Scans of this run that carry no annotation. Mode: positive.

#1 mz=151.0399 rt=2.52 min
151.0397 100
134.0619 30
141.0529 9
147.0284 8
106.0225 8
133.0614 6
127.0041 5

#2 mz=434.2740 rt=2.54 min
434.2765 100
213.1127 78
201.1658 71
85.0284 47
313.0872 43
219.1922 43
232.0973 43
145.1049 42
218.0802 39
382.7306 39
179.0672 38
145.0490 37
220.1760 37
219.1708 34
169.0518 33
283.6893 33
319.2117 31
333.7216 31
119.0873 30
131.0469 29
432.2868 28
159.1098 27
167.1084 27
217.1587 27
235.1703 26
149.0579 26
151.0370 26
161.1308 26

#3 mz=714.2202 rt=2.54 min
203.0706 100
714.2149 57
175.0381 14
187.0371 13
245.0835 11
477.1351 11
204.0726 10
585.1733 9
416.1200 6
320.0918 6
213.0950 6
549.1488 5
696.2198 5
332.0955 5
179.0723 5
185.1008 5
477.0894 5
176.0439 5
233.0589 5
552.1707 5
423.1308 5
121.0659 4
191.0320 4
295.0951 4
229.0840 4
251.0963 4
711.1378 4
159.0275 4

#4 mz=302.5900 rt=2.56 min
105.0338 100
224.1068 54
237.0257 39
85.0291 37
298.0750 32
281.0875 27
201.0062 19
98.9743 18
238.0321 18
280.0629 18
232.0046 17
279.0359 17
174.9736 15
243.0578 14
140.0223 14
219.0143 13
143.0306 13
205.0416 12
217.0785 11
255.0453 11
134.9968 11
230.0335 11
131.0149 11
158.9905 11
165.9852 11
200.0404 11
215.0762 11
284.1291 11

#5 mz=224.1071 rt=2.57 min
224.1050 100
105.0330 85
205.9882 12
98.9780 9
159.0679 6
141.9579 6
142.9975 5
194.0483 5
206.0500 5

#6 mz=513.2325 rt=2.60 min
204.1365 100
206.0820 76
247.1322 67
222.1504 57
120.0803 53
218.0787 38
498.1375 30
265.1395 28
409.1880 24
248.1314 23
161.0993 21
344.1109 20
362.1207 18
263.0891 16
219.1397 15
245.0855 14
391.1724 13
511.1831 13
200.0696 13
247.9953 13
173.0855 13
187.1125 12
135.0800 12
161.0618 11
165.0925 11
159.1209 11
384.2068 11
222.1211 11

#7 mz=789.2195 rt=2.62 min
366.1029 100
176.0716 62
203.0704 56
207.0651 55
786.3615 38
224.1070 35
121.0658 31
163.0441 22
439.2243 22
263.0722 22
304.0786 21
787.2656 20
177.1080 19
262.1107 19
541.0792 19
785.3799 18
177.1261 18
559.1500 18
342.1285 17
350.3457 17
355.1201 17
101.8557 17
333.1091 16
152.0715 16
211.0770 16
131.0568 16
229.0829 16
232.0186 16

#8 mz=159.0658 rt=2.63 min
159.0639 100
141.9597 13
117.0530 11
99.0459 11
118.0606 7
144.0831 7
124.9995 7
93.0713 7
105.0710 6
117.0697 6
107.9548 6
116.9795 5

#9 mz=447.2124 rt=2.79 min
447.2123 100
134.0601 75
152.1069 19
121.0640 12
135.0624 7
296.1140 3
122.0696 3
116.0485 2
153.1107 2

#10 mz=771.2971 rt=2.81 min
771.2969 100
224.1060 60
530.1874 25
512.1766 22
121.0642 20
242.1184 13
225.1110 12
138.0922 11
105.0344 9
494.1596 8
531.1866 7
476.1604 5
529.1631 5
207.0646 4
231.0979 4
229.0818 4
127.0402 3
159.0285 3
165.0941 3
224.0681 3
175.0783 3
177.0546 3
237.1116 3
161.1338 3
350.1199 2
477.1599 2
769.2877 2
515.6145 2

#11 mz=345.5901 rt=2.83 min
105.0334 100
279.0374 68
237.0295 60
224.1075 59
183.1128 57
219.0181 38
321.0545 23
261.0291 20
140.9873 18
324.0934 14
184.1136 14
298.0775 14
177.0079 11
201.0070 10
98.9757 9
106.0362 9
182.9964 8
194.9979 8
311.0095 8
264.1120 7
233.0464 7
335.0558 7
239.0354 7
213.0092 7
101.0568 6
268.7889 6
340.0957 6
86.0158 6

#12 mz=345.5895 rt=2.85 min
105.0334 100
224.1057 32
183.1128 31
85.0271 31
163.0741 22
279.0354 21
308.2447 20
329.0296 20
178.0127 19
212.0722 19
279.0645 19
226.0923 18
257.0802 18
340.0782 18
336.1550 17
221.1252 17
226.9890 17
288.1247 16
123.1160 16
159.1218 16
177.0301 16
268.9981 16
284.0695 16
275.0083 15
120.0383 15
167.0669 15
221.0271 15
264.0193 15

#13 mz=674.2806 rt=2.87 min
213.0909 100
674.2773 58
214.0980 15
121.0658 11
138.0933 9
375.1447 9
357.1335 8
195.0800 8
185.0938 5
167.0865 5
142.0783 4
231.0970 4
139.0968 4
203.0511 4
171.0841 4
169.0694 4
152.0618 4
474.2287 3
451.0985 3
418.1485 3
630.2206 3
631.2297 3

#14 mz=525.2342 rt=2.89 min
525.2305 100
289.0515 35
489.2140 17
161.0598 13
523.2211 11
445.2192 10
443.2050 10
427.2072 9
415.1688 8
245.0807 7
490.2170 7
369.1700 6
481.2433 6
393.1953 5
471.1979 4
409.2017 4
229.1225 4
383.1878 4
446.2335 4
219.1672 4
351.1561 4
485.2069 4
211.1173 4
159.1186 4
493.1352 3
220.1773 3
461.2326 3
482.2412 3

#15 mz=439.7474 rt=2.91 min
439.7469 100
110.0721 11
86.0964 9
275.0916 6
326.6568 5
383.2072 5
255.1479 4
312.6674 4
369.2063 3
203.0740 3
277.1175 3
187.1082 3
177.0541 3
127.0437 3
193.0852 3
339.1095 2
369.7198 2
193.1217 2
227.1134 2
205.0481 2
276.0927 2
217.0484 2
233.0780 2
372.2340 2
206.0537 2
340.1832 2
390.2125 2
207.0654 2

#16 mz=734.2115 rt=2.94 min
203.0703 100
734.2184 64
732.2553 18
121.0655 16
245.0807 15
213.0944 12
204.0744 11
187.0430 10
127.0383 9
191.0848 9
246.0853 8
179.0713 7
341.1368 7
259.1014 7
175.0406 7
386.1504 7
289.0876 6
368.1325 6
147.0448 6
226.0722 6
260.1274 5
535.3171 5
249.0583 5
417.1501 5
188.0565 5
263.1355 5
163.0694 5
259.1690 5

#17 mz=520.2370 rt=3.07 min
274.0699 100
85.0281 69
275.0907 46
129.0537 43
219.1761 34
195.1045 32
121.0266 23
147.0728 22
233.1179 22
341.1666 20
191.1825 19
340.1985 17
409.1163 17
120.0430 16
224.1321 16
253.1840 16
135.0817 15
202.1682 15
237.1854 15
138.0545 14
201.1620 14
518.2189 14
265.0935 14
243.0660 13
269.0674 13
259.0914 13
505.5914 13
175.0386 13

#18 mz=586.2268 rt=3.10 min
586.2266 100
380.1698 93
207.0649 53
218.1182 49
381.1748 24
175.0392 20
174.0920 15
200.1053 15
208.0689 9
147.0421 6
207.0266 5
219.1217 5
105.0306 5
382.1794 5
229.0901 4
583.1904 4
127.0401 4
337.1562 4
449.1270 4
291.0739 4
184.0785 4
332.0723 4
101.0728 4
255.0919 4
426.2616 4
219.0522 4
228.1129 4
174.0343 3

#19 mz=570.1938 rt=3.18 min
570.1949 100
508.1924 13
426.1539 4
245.0812 4
567.2533 4
347.0978 3
243.0994 2
275.0837 2
203.0709 2
285.0979 2
224.1075 2
261.0848 2
552.1851 2
302.0693 2
145.0471 2
189.0574 2
509.1873 2
408.1408 2
197.1393 2
205.0534 2
508.1239 2
256.0639 1
469.1703 1
568.2443 1
318.0429 1
487.2289 1
427.1574 1
147.0707 1

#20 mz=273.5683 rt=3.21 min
105.0347 100
259.0502 80
174.9695 54
160.1386 41
224.1130 41
215.0193 35
202.0861 32
213.0373 31
229.0804 31
256.1333 31
185.0578 30
226.0872 28
261.0464 28
249.2604 25
159.0851 24
112.9951 23
203.0555 22
217.9908 22
253.0794 22
217.0387 21
232.0612 20
212.0025 20
106.0365 19
173.0102 19
185.0866 19
226.0558 19
231.0842 19
260.9570 19

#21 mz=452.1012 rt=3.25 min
288.0869 100
203.0700 90
273.0627 60
245.0794 39
450.1416 28
289.0900 16
175.0409 14
274.0673 11
187.0389 9
452.1027 9
204.0764 8
208.0292 5
230.0461 5
176.0705 4
246.0656 3
184.1134 3
202.1230 3

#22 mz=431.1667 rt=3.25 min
183.1127 100
181.0959 30
165.1007 26
184.1160 9
182.0986 8
359.1201 7
244.0591 6
168.0885 5
411.1405 5
138.0768 5
313.1202 5
145.0613 5
159.0256 5
159.0784 5
183.0816 5
245.0610 4
209.0557 4
249.0820 4
231.1008 4
260.0900 4
127.0414 4
137.1057 4
403.1195 4
315.1258 4
353.1839 4
387.1546 4
389.1627 3

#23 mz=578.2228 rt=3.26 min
254.1182 100
105.0341 18
255.1214 14
199.1126 6

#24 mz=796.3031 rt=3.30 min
224.1069 100
242.1172 48
105.0337 13
225.1086 12
692.2544 8
796.3043 8
693.2573 8
127.0390 7
243.1201 6
656.2281 4
271.0843 4
145.0504 3

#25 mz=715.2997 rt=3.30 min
515.2999 100
387.1497 91
575.3248 79
576.3265 58
149.0957 55
171.1168 55
201.1318 52
229.0799 51
207.0682 50
451.2900 50
273.0966 49
159.1152 48
179.0646 47
595.2563 47
227.1465 46
191.0687 45
379.2162 45
481.2999 45
343.1904 42
557.3047 41
309.1799 39
145.0498 37
471.1475 37
203.0723 36
532.2854 35
671.7855 35
107.0887 35
245.0754 35

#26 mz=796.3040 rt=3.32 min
224.1070 100
242.1173 78
243.1210 20
105.0333 17
796.3008 16
225.1127 15
775.2325 9
127.0383 8
229.0832 6
692.2579 6
253.0754 6
794.3426 5
207.0672 5
340.1206 5
244.1317 4
274.0759 4
657.2346 4
145.0546 4
613.1770 4
213.0929 4
451.1432 4
484.3117 4
147.1150 3
693.2405 3
321.1190 3
656.2173 3

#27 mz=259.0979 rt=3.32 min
259.0968 100
229.0504 17
205.0470 15
227.0747 10
197.0950 10
243.1014 10
243.0512 9
217.0532 7
141.0691 6
201.0571 6
213.0907 5
241.0858 5
145.0733 5
165.0682 4
230.0593 4
159.0364 4
161.0639 4
189.0115 4
212.1540 4
149.0596 4
176.1115 4
218.0874 4
128.0623 4
158.9977 4
231.1081 4
199.1129 3
169.1000 3
188.0466 3

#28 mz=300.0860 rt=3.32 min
273.0889 100
218.0468 64
300.0900 48
224.1054 44
252.1036 39
230.0708 30
258.0672 30
182.1025 26
194.0952 24
175.0602 22
212.0642 21
273.0450 21
231.1057 20
218.0905 19
284.0857 18
171.0418 17
234.9856 17
226.1232 16
236.8621 16
201.0585 15
175.0797 15
270.0639 15
174.0469 14
255.1467 14
274.0884 14
234.0772 13
215.0595 13
245.0836 13

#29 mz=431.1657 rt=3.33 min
183.1128 100
431.1711 16
131.0505 10
168.0878 6
163.0764 4
153.0656 3

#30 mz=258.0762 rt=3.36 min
258.0773 100
229.0467 23
226.1228 11
183.0686 9
243.0584 9
227.0706 9
184.0769 9
215.0516 8
189.0638 7
216.0709 7
244.0809 7
217.0531 5
112.1030 4
202.0567 4
160.0539 4
173.0664 4
231.1033 4
123.0449 3
217.0808 3
188.0686 3
157.0173 3
175.0584 3
219.0679 3
220.8952 3
171.0465 3
240.0686 3
241.0786 3
231.0558 3

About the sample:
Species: Citrus sinensis
Instrument: maXis 4G
Preparation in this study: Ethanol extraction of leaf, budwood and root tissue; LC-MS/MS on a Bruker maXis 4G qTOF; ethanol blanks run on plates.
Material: Roots
Extract: ethanol
Genotype: rootstock Swingle
Health: Sick
Strain: Valencia scion
Disease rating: 4
Setting: orchard grove
Title: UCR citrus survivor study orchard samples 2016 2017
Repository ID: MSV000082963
